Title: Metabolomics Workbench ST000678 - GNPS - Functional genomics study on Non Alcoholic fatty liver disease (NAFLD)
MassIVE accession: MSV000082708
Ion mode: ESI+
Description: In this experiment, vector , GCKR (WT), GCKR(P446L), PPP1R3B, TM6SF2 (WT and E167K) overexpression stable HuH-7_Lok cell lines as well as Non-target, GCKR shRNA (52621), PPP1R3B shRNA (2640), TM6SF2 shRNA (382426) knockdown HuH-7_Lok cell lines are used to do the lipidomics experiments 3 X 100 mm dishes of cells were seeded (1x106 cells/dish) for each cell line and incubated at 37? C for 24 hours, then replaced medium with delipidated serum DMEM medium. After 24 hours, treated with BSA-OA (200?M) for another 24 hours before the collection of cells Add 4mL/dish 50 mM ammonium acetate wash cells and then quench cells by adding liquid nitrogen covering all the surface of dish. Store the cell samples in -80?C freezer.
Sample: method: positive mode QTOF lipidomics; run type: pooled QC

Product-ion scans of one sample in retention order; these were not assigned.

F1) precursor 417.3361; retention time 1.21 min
**≤ 10 %** 119.0885	120.0928	149.0969	159.1182	175.1110	177.1266	199.0686	269.1873	271.2085	297.2212	300.1631	363.3138	400.2047	400.2418	400.3123
**> 10 %** 381.3139	399.3276	417.3375

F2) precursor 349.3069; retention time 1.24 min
**≤ 10 %** 71.0603	149.0251	223.1455	229.9680	272.9856	289.0362	289.1154	307.9673	314.2715	331.2478	332.2208	332.2491	332.2851
**> 10 %** 59.0618	349.3052

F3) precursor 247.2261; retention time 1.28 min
**≤ 10 %** 117.0726	145.0494	146.1010
**> 10 %** 57.0731	71.0888	79.0539	85.0999	89.0584	107.0683	170.0878	188.0960	190.1496	205.1118	212.1342	230.1415	230.1607

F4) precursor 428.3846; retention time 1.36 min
**≤ 10 %** 88.1106	119.0885	249.1134	263.1349	267.1684	356.3337	383.3217	387.1690	392.3049	410.3320	411.1804	411.1953	411.2138	411.2361	411.3126	411.3463
**> 10 %** 59.0618	428.3864

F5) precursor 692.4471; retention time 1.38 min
**≤ 10 %** 279.1565	397.2026	577.5161	632.1564	690.2302	690.2660
**> 10 %** 184.0720	692.4482

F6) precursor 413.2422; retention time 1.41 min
**≤ 10 %** 59.0832	119.0893	252.1855	312.1910
**> 10 %** 59.0624	88.1171	133.0632	240.1620	279.1105	293.1854	350.2938	350.9969	353.1725	353.2202	395.3062	396.3109	396.3433

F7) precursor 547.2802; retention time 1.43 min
**≤ 10 %** 59.0627	89.0564	119.0851	133.0832	185.0707	291.2313	292.2265	336.2621	383.1437	403.2317	404.2348	413.1855	529.3597	529.3857	530.2438
**> 10 %** 184.0725	530.3757	547.2772

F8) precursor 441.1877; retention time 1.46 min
**≤ 10 %** 59.0617	88.1108	119.0797	133.0871	191.0303	243.1508	340.2099	340.2272	348.7179	359.2578	379.1376	381.1148	383.2146	383.3079	423.3548	424.2684	432.8149
**> 10 %** 441.1905

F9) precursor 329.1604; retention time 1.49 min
**> 10 %** 59.0615	98.9843	129.0198	139.0047	174.9898	176.9915	187.0996	187.1134	217.0431	225.1441	251.0011	252.9980	256.1660	269.1545	269.1841	270.1279	311.2185	312.2614

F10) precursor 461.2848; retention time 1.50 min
**≤ 10 %** 119.0835	120.0890	135.0839	136.0858	197.1113	250.1151	332.1228	341.0884	401.1525	401.2251	405.1338	416.2265	419.1031	426.3463
**> 10 %** 59.0631	416.2067	444.3260	461.2806

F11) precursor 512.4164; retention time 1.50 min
**≤ 10 %** 89.0610	133.0841	177.1110	221.1383	327.2901	340.2950
**> 10 %** 327.2030	495.3905	512.4142

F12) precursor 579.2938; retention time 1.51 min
**> 10 %** 301.1396	579.2996

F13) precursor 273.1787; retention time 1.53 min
**≤ 10 %** 59.0636	88.0371	109.0953	143.0695	199.1323	212.8956	214.1403	256.1306	256.1575	256.2599
**> 10 %** 256.2263	273.1782

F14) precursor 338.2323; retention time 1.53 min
**≤ 10 %** 84.0797	195.0726	237.0929	254.1506	280.0971
**> 10 %** 59.0618	60.0642	60.0835	279.0955	279.1566	321.1939

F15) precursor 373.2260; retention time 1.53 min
**≤ 10 %** 205.1205	206.1240	271.9397	283.2690	310.1763	310.1887	312.9591	356.1080	356.1279	356.2207
**> 10 %** 59.0624	133.0662	134.0669	159.1170	160.1184	284.2589	356.1936	373.2227

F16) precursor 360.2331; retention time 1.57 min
**≤ 10 %** 256.2664	301.1308	302.1458	315.1740
**> 10 %** 91.0528	105.0317	117.0674	119.0847	163.0737	207.1136	214.9494	240.2696	258.9601	268.3036	301.1454	343.0957	343.1540	360.2356

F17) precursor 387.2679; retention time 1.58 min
**≤ 10 %** 59.0645	157.0890	173.1265	226.2536	238.2543	267.2171	326.3241	327.1931	328.3251	370.1299	370.1916	370.2346	370.2488
**> 10 %** 267.1582	284.2516	327.0775	329.3215	387.2675

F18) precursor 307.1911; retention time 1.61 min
**≤ 10 %** 195.0639
**> 10 %** 149.0222	177.0544	307.1914

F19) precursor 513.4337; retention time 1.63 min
**≤ 10 %** 134.0905	178.1136	221.1343	409.1621
**> 10 %** 89.0598	133.0855	177.1109	327.2004	328.2028	496.3923

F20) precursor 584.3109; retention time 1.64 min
**≤ 10 %** 86.0981	162.9548	184.0698	367.1998	371.2231	421.2257	496.3379	497.3430	524.3286	526.3052
**> 10 %** 525.2302	584.3148

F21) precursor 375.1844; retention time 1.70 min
**≤ 10 %** 315.1713	334.2002	358.1828
**> 10 %** 293.1768	375.1831

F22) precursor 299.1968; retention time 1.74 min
**≤ 10 %** 59.0639	96.0481	96.9519	147.1157	151.0233	152.0334	156.0660	156.1030	198.1053	243.0633	264.2288	281.2555	282.1723	282.2643	282.2894
**> 10 %** 130.9364	186.9974	299.1963

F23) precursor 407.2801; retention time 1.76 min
**≤ 10 %** 71.0866	88.1117	113.1322	129.1264	239.1443	389.2636
**> 10 %** 149.0224	167.0351	279.1622	407.2749

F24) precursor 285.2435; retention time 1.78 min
**≤ 10 %** 57.0753	69.0721	88.1147	121.0117	125.0307	142.0847	229.1077	253.2112	267.2744
**> 10 %** 59.0628	71.0898	155.0275	164.9989	181.0151	184.0949	201.1243	203.0896	285.2428

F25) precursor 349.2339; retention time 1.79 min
**> 10 %** 59.0634	71.0641	95.0879	123.0759	137.0500	149.0232	221.1271	221.1346	236.1469	265.1535	286.8915	286.9023	296.9095	308.1564	314.1390	314.2751	332.1484	332.2956

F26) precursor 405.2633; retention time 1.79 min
**≤ 10 %** 59.0603	109.1055	184.0710	194.1416	262.0896	297.1917	387.3189	388.2764
**> 10 %** 127.1137	149.0213	305.1994	345.1914	345.2216	364.1917	364.2295	388.3015	405.2604

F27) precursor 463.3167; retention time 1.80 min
**≤ 10 %** 281.1815	301.1306	301.1447	314.2754	344.1944	381.0969	403.2133	407.1581	446.1053	446.1441	446.2173	446.2970
**> 10 %** 59.0624	343.1960	463.3128

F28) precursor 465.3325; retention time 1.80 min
**≤ 10 %** 119.0865	197.0740	223.1435	237.1595	281.1199	299.1314	301.1422	313.1392	331.1420	405.2112
**> 10 %** 59.0621	220.1240	235.1472	465.3314

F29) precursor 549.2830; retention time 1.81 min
**≤ 10 %** 134.0658	462.2772	531.3737
**> 10 %** 59.0621	184.0723	185.0786	235.1459	271.1181	437.1952	489.2305	489.2643	490.2387	531.2940	531.3445	532.2102	540.8986

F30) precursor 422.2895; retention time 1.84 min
**≤ 10 %** 57.0740	59.0618	71.0889	113.0955	229.1393	362.1474	387.3312
**> 10 %** 109.1019	127.1107	149.0223	279.1567	405.2651	422.2833
